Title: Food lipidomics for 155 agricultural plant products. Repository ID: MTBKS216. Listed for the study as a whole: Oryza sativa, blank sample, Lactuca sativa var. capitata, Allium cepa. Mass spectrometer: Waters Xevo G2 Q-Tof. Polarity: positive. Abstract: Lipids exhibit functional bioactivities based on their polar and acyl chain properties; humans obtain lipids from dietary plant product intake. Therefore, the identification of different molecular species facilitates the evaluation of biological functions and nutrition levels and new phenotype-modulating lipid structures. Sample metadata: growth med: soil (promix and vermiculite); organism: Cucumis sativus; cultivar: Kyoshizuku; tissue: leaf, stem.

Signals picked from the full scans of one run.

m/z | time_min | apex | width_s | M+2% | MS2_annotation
872.531 | 3.26 | 8.5e3 | 8 | - |
852.608 | 3.26 | 4.4e3 | 18 | - |
787.573 | 3.26 | 1.8e3 | 8 | - |
142.027 | 3.26 | 1.8e3 | 8 | - |
832.521 | 3.30 | 7.7e3 | 10 | - |
790.556 | 3.30 | 2.3e3 | 8 | - |
738.504 | 3.33 | 1.0e4 | 6 | - |
338.341 | 3.35 | 3.7e4 | 8 | - |
594.471 | 3.35 | 2.5e4 | 6 | - |
595.471 | 3.35 | 1.7e4 | 14 | - |
577.445 | 3.35 | 1.3e4 | 6 | - |
772.548 | 3.35 | 2.2e3 | 12 | - |
858.537 | 3.39 | 6.0e4 | 6 | - |
755.520 | 3.39 | 1.3e4 | 8 | - |
392.777 | 3.39 | 1.8e3 | 12 | - |
874.543 | 3.42 | 6.4e3 | 10 | - |
953.562 | 3.46 | 4.7e4 | 6 | - |
413.798 | 3.46 | 4.6e3 | 10 | - |
419.316 | 3.46 | 3.1e3 | 8 | - |
551.422 | 3.49 | 5.9e5 | 14 | 10 |
568.425 | 3.49 | 1.0e5 | 10 | - |
569.430 | 3.49 | 8.0e4 | 6 | - |
724.488 | 3.49 | 6.4e4 | 6 | - | C40H71NO8P+
707.462 | 3.49 | 9.7e3 | 6 | - |
345.257 | 3.49 | 8.5e3 | 6 | - |
726.497 | 3.49 | 7.3e3 | 6 | - |
175.148 | 3.49 | 5.4e3 | 8 | - |
549.407 | 3.49 | 4.6e3 | 8 | - |
322.265 | 3.49 | 4.0e3 | 17 | - |
414.297 | 3.49 | 2.9e3 | 18 | - |
615.422 | 3.49 | 2.3e3 | 6 | - |
410.774 | 3.49 | 2.0e3 | 23 | - |
956.617 | 3.52 | 2.9e5 | 6 | - |
835.539 | 3.52 | 7.5e4 | 8 | - |
775.534 | 3.52 | 1.6e4 | 6 | - |
765.523 | 3.52 | 1.2e4 | 12 | - |
837.540 | 3.52 | 8.0e3 | 12 | - |
812.577 | 3.52 | 7.1e3 | 8 | - |
752.517 | 3.52 | 4.8e3 | 12 | - |
596.475 | 3.52 | 4.3e3 | 22 | - |
760.509 | 3.56 | 7.2e4 | 6 | - |
850.541 | 3.56 | 4.0e4 | 6 | - |
571.469 | 3.56 | 4.0e4 | 12 | - |
743.482 | 3.56 | 3.4e4 | 8 | - |
833.516 | 3.56 | 2.8e4 | 8 | - |
854.618 | 3.56 | 1.8e3 | 15 | - |
778.534 | 3.60 | 2.2e6 | 9 | - | C44H76NO8P [M+H]+
1556.062 | 3.60 | 5.8e4 | 6 | - |
1522.022 | 3.60 | 1.3e4 | 6 | - |
736.488 | 3.63 | 2.8e5 | 7 | 13 | PE 36:6, C41H70NO8P [M+H]+
781.545 | 3.63 | 5.1e4 | 9 | - |
1523.027 | 3.63 | 2.9e4 | 9 | - |
764.526 | 3.63 | 1.5e4 | 19 | - |
741.520 | 3.63 | 4.7e3 | 9 | - |
762.524 | 3.67 | 1.0e5 | 9 | - | PG 34:3, C40H73O10P [M+NH4]+
573.484 | 3.67 | 6.5e4 | 11 | - |
745.498 | 3.67 | 5.2e4 | 11 | - | C40H73O10P [M+H]+
728.517 | 3.67 | 2.8e4 | 15 | - |
1487.007 | 3.67 | 1.8e4 | 9 | 50 |
686.473 | 3.67 | 7.3e3 | 7 | - |
1491.005 | 3.67 | 3.8e3 | 13 | - |
956.625 | 3.71 | 1.5e5 | 7 | - |
551.422 | 3.71 | 1.2e5 | 7 | 10 |
754.534 | 3.71 | 8.0e4 | 7 | 16 |
726.503 | 3.71 | 4.2e4 | 11 | - |
568.424 | 3.71 | 3.9e4 | 7 | 12 |
766.538 | 3.71 | 2.8e4 | 9 | 17 |
597.486 | 3.71 | 7.7e3 | 9 | - |
790.544 | 3.71 | 6.6e3 | 11 | - |
585.432 | 3.71 | 3.2e3 | 11 | - |
759.498 | 3.71 | 3.1e3 | 9 | - |
710.478 | 3.71 | 2.6e3 | 11 | - |
429.371 | 3.74 | 6.4e4 | 6 | - |
712.488 | 3.74 | 9.3e3 | 11 | - |
848.578 | 3.74 | 5.7e3 | 11 | - |
1569.092 | 3.78 | 1.7e5 | 7 | - |
714.548 | 3.78 | 1.2e5 | 7 | 11 |
1490.081 | 3.78 | 2.5e4 | 7 | - |
552.496 | 3.78 | 7.3e3 | 7 | - |
792.558 | 3.81 | 3.3e6 | 7 | 15 |
780.550 | 3.81 | 5.0e5 | 11 | - |
613.480 | 3.81 | 3.6e5 | 7 | - | C39H64O5 [M+H]+
775.532 | 3.81 | 3.8e4 | 7 | 16 |
335.258 | 3.81 | 2.7e4 | 11 | - |
1477.030 | 3.81 | 2.3e4 | 11 | - |
595.470 | 3.81 | 2.0e4 | 7 | - |
742.536 | 3.81 | 1.7e4 | 24 | 19 |
833.586 | 3.81 | 1.5e4 | 9 | - |
783.560 | 3.81 | 1.3e4 | 11 | - |
702.504 | 3.85 | 8.5e4 | 13 | 14 |
1465.023 | 3.85 | 4.0e4 | 9 | 47 |
730.533 | 3.85 | 1.2e4 | 15 | - |
864.571 | 3.85 | 2.2e3 | 15 | - |
1518.047 | 3.85 | 2.2e3 | 13 | - |
932.626 | 3.89 | 7.1e5 | 13 | - |
768.558 | 3.89 | 1.8e5 | 7 | 15 |
549.486 | 3.89 | 9.0e4 | 13 | - |
721.499 | 3.89 | 4.6e4 | 11 | - |
429.371 | 3.89 | 3.6e4 | 9 | 4 |
589.481 | 3.89 | 2.4e4 | 7 | - |
728.520 | 3.89 | 1.5e4 | 9 | - |
1441.995 | 3.89 | 6.8e3 | 11 | - |
1502.048 | 3.89 | 6.5e3 | 11 | - |
599.500 | 3.89 | 3.7e3 | 9 | - |
1453.023 | 3.89 | 3.7e3 | 11 | - |
1490.034 | 3.89 | 3.2e3 | 7 | - |
1519.079 | 3.89 | 2.1e3 | 11 | - |
764.539 | 3.92 | 1.5e5 | 7 | - | PG 34:2, C40H75O10P [M+NH4]+
575.501 | 3.92 | 1.0e5 | 7 | - |
958.642 | 3.92 | 9.7e4 | 13 | - |
747.513 | 3.92 | 7.7e4 | 7 | - |
1503.058 | 3.92 | 5.8e4 | 7 | - |
1441.021 | 3.92 | 1.8e4 | 11 | - |
807.569 | 3.92 | 1.0e4 | 7 | - |
1494.022 | 3.92 | 7.2e3 | 11 | - |
1527.057 | 3.92 | 3.6e3 | 15 | - |
1529.073 | 3.92 | 1.9e3 | 17 | - |
756.550 | 3.96 | 2.7e6 | 9 | 12 | PC 34:3, C42H78NO8P [M+H]+
551.500 | 3.96 | 9.1e4 | 9 | - |
723.514 | 3.96 | 4.1e4 | 9 | - |
1480.062 | 3.96 | 2.8e4 | 9 | - |
1461.011 | 3.96 | 1.4e4 | 11 | - |
757.843 | 3.96 | 4.6e3 | 7 | - |
1534.084 | 3.96 | 3.6e3 | 11 | - |
714.503 | 4.00 | 1.0e6 | 9 | 10 |
794.574 | 4.00 | 4.0e5 | 6 | 15 |
1428.003 | 4.00 | 1.4e5 | 11 | - |
1470.050 | 4.00 | 7.9e4 | 13 | 42 |
615.496 | 4.00 | 4.6e4 | 6 | - |
1491.048 | 4.00 | 3.3e4 | 13 | - |
1496.065 | 4.00 | 2.2e4 | 8 | 49 |
1538.109 | 4.00 | 1.4e4 | 9 | - |
1541.121 | 4.00 | 2.6e3 | 6 | - |
782.565 | 4.03 | 5.6e5 | 11 | 14 |
766.555 | 4.03 | 8.6e4 | 8 | - |
577.517 | 4.03 | 7.4e4 | 6 | 8 |
704.520 | 4.03 | 3.5e4 | 11 | 11 |
1463.030 | 4.03 | 2.2e4 | 6 | - |
750.535 | 4.03 | 1.9e4 | 6 | - |
1443.033 | 4.03 | 1.4e4 | 13 | 38 |
1505.074 | 4.03 | 1.1e4 | 6 | 44 |
744.552 | 4.03 | 8.4e3 | 11 | - |
687.491 | 4.03 | 8.2e3 | 13 | - |
1454.021 | 4.03 | 7.4e3 | 6 | 55 |
1531.091 | 4.03 | 6.4e3 | 8 | - |
1543.092 | 4.03 | 2.1e3 | 8 | - |
934.644 | 4.07 | 3.9e4 | 6 | - |
840.621 | 4.07 | 2.6e3 | 15 | - |
1564.123 | 4.07 | 2.6e3 | 13 | - |
1522.075 | 4.07 | 2.5e3 | 8 | - |
732.550 | 4.10 | 4.5e4 | 9 | 9 |
690.505 | 4.10 | 9.0e3 | 7 | - |
392.777 | 4.10 | 4.3e3 | 13 | - |
688.490 | 4.10 | 3.2e3 | 17 | - |
414.303 | 4.10 | 1.8e3 | 9 | - |
808.583 | 4.14 | 5.0e4 | 9 | 14 |
913.673 | 4.14 | 8.6e3 | 9 | - |
903.561 | 4.14 | 4.4e3 | 9 | 12 |
826.591 | 4.14 | 3.7e3 | 24 | - |
758.565 | 4.18 | 1.5e6 | 11 | 11 | PC 34:2, C42H80NO8P [M+H]+
770.573 | 4.18 | 4.9e5 | 9 | 14 |
1516.127 | 4.18 | 3.1e4 | 7 | 38 |
1474.083 | 4.18 | 2.4e4 | 9 | - |
730.535 | 4.18 | 1.9e4 | 9 | - |
1471.068 | 4.18 | 1.7e4 | 9 | 40 |
1469.062 | 4.18 | 1.5e4 | 11 | - |
1511.106 | 4.18 | 1.2e4 | 9 | - |
753.550 | 4.18 | 9.4e3 | 13 | - |
313.274 | 4.18 | 7.8e3 | 11 | - |
816.620 | 4.18 | 7.2e3 | 13 | - |
335.259 | 4.18 | 6.3e3 | 11 | - |
868.643 | 4.18 | 5.7e3 | 13 | - |
680.521 | 4.18 | 4.6e3 | 15 | - |
713.510 | 4.18 | 3.9e3 | 9 | - |
1520.115 | 4.18 | 3.7e3 | 7 | - |
1421.061 | 4.18 | 3.2e3 | 9 | - |
1446.051 | 4.18 | 3.0e3 | 17 | - |
758.928 | 4.18 | 2.9e3 | 13 | - |
1430.022 | 4.18 | 2.6e3 | 7 | - |
602.520 | 4.18 | 2.2e3 | 15 | - |
1529.098 | 4.18 | 2.2e3 | 11 | - |
716.519 | 4.21 | 4.2e5 | 6 | 12 | PE 34:2, C39H74NO8P [M+H]+
960.658 | 4.21 | 9.2e4 | 6 | 18 |
577.517 | 4.21 | 7.1e4 | 9 | 8 |
749.529 | 4.21 | 4.4e4 | 11 | 10 |
767.557 | 4.21 | 3.2e4 | 9 | - |
1507.089 | 4.21 | 1.7e4 | 9 | 37 |
1466.044 | 4.21 | 1.6e4 | 11 | 16 |
1550.132 | 4.21 | 2.4e3 | 6 | - |
796.589 | 4.25 | 2.3e5 | 8 | 16 |
951.581 | 4.25 | 3.6e4 | 8 | 20 |
1495.081 | 4.25 | 9.0e3 | 6 | - |
919.555 | 4.25 | 8.4e3 | 8 | - |
1447.075 | 4.25 | 4.6e3 | 13 | - |
1500.082 | 4.25 | 3.5e3 | 8 | - |
413.800 | 4.25 | 2.6e3 | 22 | - |
322.268 | 4.25 | 2.3e3 | 10 | - |
1539.142 | 4.25 | 2.1e3 | 13 | - |
949.603 | 4.25 | 1.8e3 | 11 | - |
706.535 | 4.28 | 1.3e4 | 13 | - |
746.565 | 4.28 | 1.0e4 | 8 | - |
793.572 | 4.28 | 1.8e3 | 11 | - |
630.507 | 4.32 | 1.6e5 | 7 | 10 | DG 36:6, C39H64O5 [M+NH4]+
768.571 | 4.32 | 7.8e4 | 6 | - | PG 34:0, C40H79O10P [M+NH4]+
580.536 | 4.32 | 3.2e4 | 9 | - |
822.606 | 4.32 | 2.8e4 | 7 | - |
752.547 | 4.32 | 1.8e4 | 9 | - |
613.480 | 4.32 | 1.2e4 | 9 | - |
923.519 | 4.32 | 3.4e3 | 9 | - |
1503.092 | 4.32 | 2.8e3 | 9 | - |
1542.141 | 4.35 | 4.2e3 | 11 | - |
1535.102 | 4.35 | 2.6e3 | 13 | - |
784.581 | 4.39 | 7.5e5 | 11 | 14 |
742.535 | 4.39 | 9.4e4 | 9 | - | PE 36:3, C41H76NO8P [M+H]+
430.379 | 4.39 | 6.8e4 | 7 | - |
772.588 | 4.39 | 5.2e4 | 7 | 14 |
734.567 | 4.39 | 2.9e4 | 9 | - |
429.372 | 4.39 | 2.8e4 | 9 | - |
1526.110 | 4.39 | 9.4e3 | 7 | 29 |
551.423 | 4.39 | 5.5e3 | 17 | - |
925.530 | 4.39 | 5.3e3 | 14 | 34 |
843.641 | 4.39 | 4.7e3 | 7 | - |
1484.070 | 4.39 | 2.8e3 | 11 | - |
692.518 | 4.39 | 1.8e3 | 9 | - |
810.599 | 4.43 | 3.8e4 | 11 | 14 | PC 38:4, C46H84NO8P [M+H]+
814.552 | 4.43 | 2.2e3 | 8 | - |
760.581 | 4.46 | 1.4e5 | 16 | - | C42H82NO8P [M+H]+
718.535 | 4.46 | 1.9e4 | 12 | 11 | PE 34:1, C39H76NO8P [M+H]+
888.496 | 4.46 | 4.8e3 | 8 | - |
907.518 | 4.50 | 6.3e5 | 8 | 39 |
886.483 | 4.50 | 2.6e3 | 8 | - |
906.513 | 4.53 | 1.4e4 | 8 | - |
921.492 | 4.53 | 2.2e3 | 8 | - |
798.605 | 4.56 | 6.5e4 | 8 | - |
762.589 | 4.56 | 1.7e4 | 21 | - |
619.528 | 4.56 | 8.1e3 | 8 | - |
896.671 | 4.56 | 6.6e3 | 6 | - |
839.633 | 4.56 | 3.0e3 | 10 | - |
632.523 | 4.59 | 6.5e4 | 8 | - | C39H70NO5+
615.496 | 4.59 | 5.1e3 | 10 | - |
803.566 | 4.59 | 3.1e3 | 8 | - |
968.535 | 4.59 | 2.4e3 | 13 | - |
744.551 | 4.63 | 2.4e4 | 8 | - |
988.695 | 4.63 | 6.7e3 | 11 | - |
786.598 | 4.66 | 2.2e5 | 11 | 14 | PC 36:2, C44H84NO8P [M+H]+
778.535 | 4.66 | 5.5e3 | 37 | - |
889.513 | 4.69 | 5.9e3 | 11 | 49 |
775.609 | 4.69 | 4.3e3 | 8 | - |
776.614 | 4.74 | 9.8e3 | 8 | - |
569.432 | 4.74 | 7.3e3 | 10 | - |
568.425 | 4.74 | 5.4e3 | 10 | - |
905.577 | 4.74 | 4.9e3 | 9 | - |
907.519 | 4.76 | 1.4e5 | 7 | 43 |
608.523 | 4.79 | 2.9e5 | 6 | 9 |
650.567 | 4.79 | 1.1e4 | 8 | - |
613.485 | 4.79 | 5.5e3 | 10 | - |
622.542 | 4.79 | 4.8e3 | 8 | - |
886.552 | 4.79 | 2.0e3 | 13 | - |
816.652 | 4.83 | 4.6e4 | 8 | 14 |
770.568 | 4.83 | 2.2e4 | 8 | 16 | PE 38:3, C43H80NO8P [M+H]+
592.501 | 4.83 | 1.4e4 | 8 | - |
800.621 | 4.83 | 8.4e3 | 9 | - |
649.551 | 4.83 | 4.8e3 | 8 | - |
838.629 | 4.83 | 2.4e3 | 11 | - |
812.613 | 4.87 | 4.7e4 | 11 | - | PC 38:3, C46H86NO8P [M+H]+
634.538 | 4.87 | 4.0e4 | 9 | 20 |
510.487 | 4.87 | 2.9e4 | 9 | - | C32H64NO3+
573.485 | 4.87 | 1.4e4 | 10 | - |
762.594 | 4.90 | 4.8e3 | 11 | - |
676.580 | 4.90 | 2.8e3 | 9 | - |
639.499 | 4.90 | 1.8e3 | 6 | - |
451.358 | 4.94 | 1.1e4 | 5 | - |
842.587 | 4.94 | 1.1e4 | 19 | - | PS 40:3, C46H84NO10P [M+H]+
746.573 | 4.94 | 2.1e3 | 12 | - |
599.498 | 4.94 | 2.1e3 | 11 | - |
892.525 | 4.97 | 3.2e4 | 6 | - |
890.516 | 4.97 | 5.7e3 | 9 | - |
800.653 | 4.97 | 4.0e3 | 6 | - |
903.554 | 4.97 | 3.8e3 | 8 | - |
780.627 | 4.97 | 2.9e3 | 8 | - |
895.532 | 4.97 | 1.9e3 | 8 | - |
788.612 | 4.99 | 3.4e4 | 13 | 17 | PC 36:1, C44H86NO8P [M+H]+
798.640 | 4.99 | 8.4e3 | 6 | - |
869.558 | 4.99 | 2.3e3 | 8 | - |
429.372 | 5.03 | 8.6e3 | 19 | 4 |
830.669 | 5.05 | 2.0e4 | 6 | 15 |
610.538 | 5.08 | 7.8e4 | 6 | 8 |
663.451 | 5.08 | 5.5e4 | 7 | 12 |
680.478 | 5.08 | 1.6e4 | 5 | - | C42H67NO4P+
772.580 | 5.08 | 1.2e4 | 7 | 15 |
909.530 | 5.08 | 1.1e4 | 10 | 28 |
721.504 | 5.08 | 1.0e4 | 5 | - |
722.516 | 5.08 | 9.0e3 | 6 | - |
313.273 | 5.08 | 5.9e3 | 6 | - |
708.510 | 5.08 | 3.0e3 | 5 | - |
337.275 | 5.08 | 2.9e3 | 9 | - |
903.562 | 5.08 | 2.8e3 | 7 | - |
750.523 | 5.08 | 2.1e3 | 7 | - |
616.498 | 5.08 | 1.9e3 | 10 | - |
551.422 | 5.11 | 5.2e3 | 8 | - |
652.584 | 5.11 | 4.4e3 | 6 | - |
598.435 | 5.13 | 2.0e3 | 8 | - |
814.630 | 5.15 | 8.6e3 | 10 | 15 |
575.501 | 5.15 | 8.4e3 | 8 | - |
925.525 | 5.15 | 5.0e3 | 9 | - |
856.607 | 5.15 | 3.1e3 | 11 | - |
843.598 | 5.15 | 2.5e3 | 9 | - |
885.548 | 5.17 | 7.3e4 | 7 | 21 |
850.652 | 5.17 | 3.1e4 | 6 | 19 |
636.553 | 5.17 | 1.3e4 | 6 | - |
844.602 | 5.17 | 3.4e3 | 11 | - |
654.601 | 5.21 | 2.0e4 | 5 | - | C40H79NO5 [M+H]+
974.720 | 5.21 | 3.5e3 | 6 | - |
951.595 | 5.21 | 2.5e3 | 6 | - |
1464.973 | 5.21 | 2.1e3 | 5 | - |
893.539 | 5.26 | 1.1e6 | 11 | 36 |
894.632 | 5.26 | 9.6e3 | 6 | - |
1340.804 | 5.26 | 3.6e3 | 5 | - |
895.883 | 5.26 | 2.8e3 | 6 | - |
893.928 | 5.26 | 2.2e3 | 6 | - |
892.533 | 5.28 | 1.1e5 | 7 | - |
894.432 | 5.28 | 1.1e4 | 11 | - |
937.536 | 5.28 | 3.7e3 | 11 | - |
844.685 | 5.32 | 5.1e4 | 7 | 12 | C48H93NO10 [M+H]+
798.600 | 5.32 | 2.1e4 | 9 | - | PE 40:3, C45H84NO8P [M+H]+
570.442 | 5.32 | 1.2e4 | 8 | 7 |
636.556 | 5.32 | 8.2e3 | 8 | - |
891.527 | 5.32 | 4.9e3 | 12 | - |
938.534 | 5.32 | 3.8e3 | 8 | - |
893.791 | 5.32 | 1.9e3 | 6 | - |
885.552 | 5.35 | 1.3e4 | 12 | - |
909.529 | 5.35 | 3.3e3 | 7 | - |
586.543 | 5.35 | 2.7e3 | 8 | - |
852.670 | 5.38 | 6.3e4 | 8 | - |
552.431 | 5.38 | 4.8e4 | 19 | 14 |
953.566 | 5.38 | 6.4e3 | 8 | - |
786.600 | 5.38 | 3.5e3 | 19 | - |
788.617 | 5.38 | 2.9e3 | 12 | - |
580.546 | 5.38 | 2.0e3 | 8 | - |
612.555 | 5.42 | 1.3e4 | 6 | - | C37H74NO5+
870.620 | 5.42 | 9.6e3 | 17 | - | PS 42:3, C48H88NO10P [M+H]+
842.591 | 5.42 | 1.8e3 | 21 | - |
826.675 | 5.45 | 5.0e4 | 10 | 31 |
668.616 | 5.45 | 2.4e4 | 6 | - |
808.664 | 5.45 | 9.4e3 | 8 | 9 |
759.570 | 5.45 | 1.8e3 | 36 | - |
535.429 | 5.49 | 3.6e4 | 13 | 8 |
749.621 | 5.49 | 2.4e4 | 9 | - |
840.656 | 5.49 | 1.6e4 | 13 | - |
784.657 | 5.49 | 1.5e4 | 9 | - |
545.507 | 5.49 | 8.9e3 | 9 | - |
815.638 | 5.49 | 3.9e3 | 11 | 22 |
976.736 | 5.49 | 3.0e3 | 9 | - |
577.518 | 5.49 | 2.5e3 | 15 | - |
852.669 | 5.52 | 5.4e4 | 9 | - |
858.701 | 5.52 | 3.9e4 | 7 | - | C49H95NO10 [M+H]+
812.614 | 5.52 | 2.3e4 | 13 | - | C46H87NO8P+
800.614 | 5.56 | 3.1e4 | 13 | - | PE 40:2, C45H86NO8P [M+H]+
638.571 | 5.56 | 1.1e4 | 7 | - |
951.590 | 5.56 | 3.0e3 | 12 | - |
893.539 | 5.60 | 3.2e5 | 8 | 39 |
892.532 | 5.60 | 2.4e4 | 8 | - |
551.422 | 5.63 | 5.0e3 | 21 | - |
854.683 | 5.66 | 1.2e5 | 8 | 20 |
1577.171 | 5.66 | 8.8e3 | 6 | - |
1072.769 | 5.66 | 6.2e3 | 6 | - |
563.500 | 5.66 | 3.0e3 | 8 | - |
952.736 | 5.66 | 1.8e3 | 8 | - |
682.631 | 5.70 | 3.1e5 | 8 | 13 | C42H83NO5 [M+H]+
1044.770 | 5.70 | 1.1e4 | 8 | 30 |
652.621 | 5.70 | 7.5e3 | 6 | - |
740.689 | 5.73 | 4.6e3 | 9 | - |
915.555 | 5.73 | 3.1e3 | 10 | - |
826.629 | 5.77 | 1.2e5 | 8 | - | PE 42:3, C47H88NO8P [M+H]+
872.714 | 5.77 | 7.0e4 | 8 | 17 | C50H97NO10 [M+H]+
756.551 | 5.77 | 4.9e3 | 47 | - |
978.743 | 5.77 | 4.0e3 | 7 | - |
758.563 | 5.77 | 3.7e3 | 35 | - |
778.537 | 5.77 | 3.3e3 | 28 | - |
784.580 | 5.77 | 2.6e3 | 24 | - |
780.552 | 5.77 | 2.0e3 | 47 | - |
842.668 | 5.79 | 7.4e3 | 17 | 19 |
664.585 | 5.79 | 4.8e3 | 10 | - |
888.571 | 5.79 | 3.0e3 | 14 | - |
816.653 | 5.79 | 2.8e3 | 20 | 19 |
711.672 | 5.79 | 2.3e3 | 10 | - |
814.630 | 5.81 | 8.3e3 | 9 | - |
614.570 | 5.81 | 5.5e3 | 7 | 11 |
977.750 | 5.81 | 2.3e3 | 8 | - |
869.558 | 5.83 | 9.4e3 | 7 | - |
1052.774 | 5.85 | 1.1e4 | 8 | 24 |
887.561 | 5.85 | 5.5e3 | 14 | - |
802.632 | 5.85 | 2.4e3 | 9 | 21 |
991.618 | 5.85 | 2.2e3 | 7 | - |
684.648 | 5.88 | 3.7e4 | 6 | - |
654.636 | 5.88 | 4.6e3 | 6 | - |
517.295 | 5.90 | 7.5e3 | 7 | - |
901.544 | 5.90 | 1.8e3 | 9 | - |
666.637 | 5.93 | 6.4e4 | 7 | - | C42H84NO4+
854.702 | 5.93 | 1.6e4 | 6 | - |
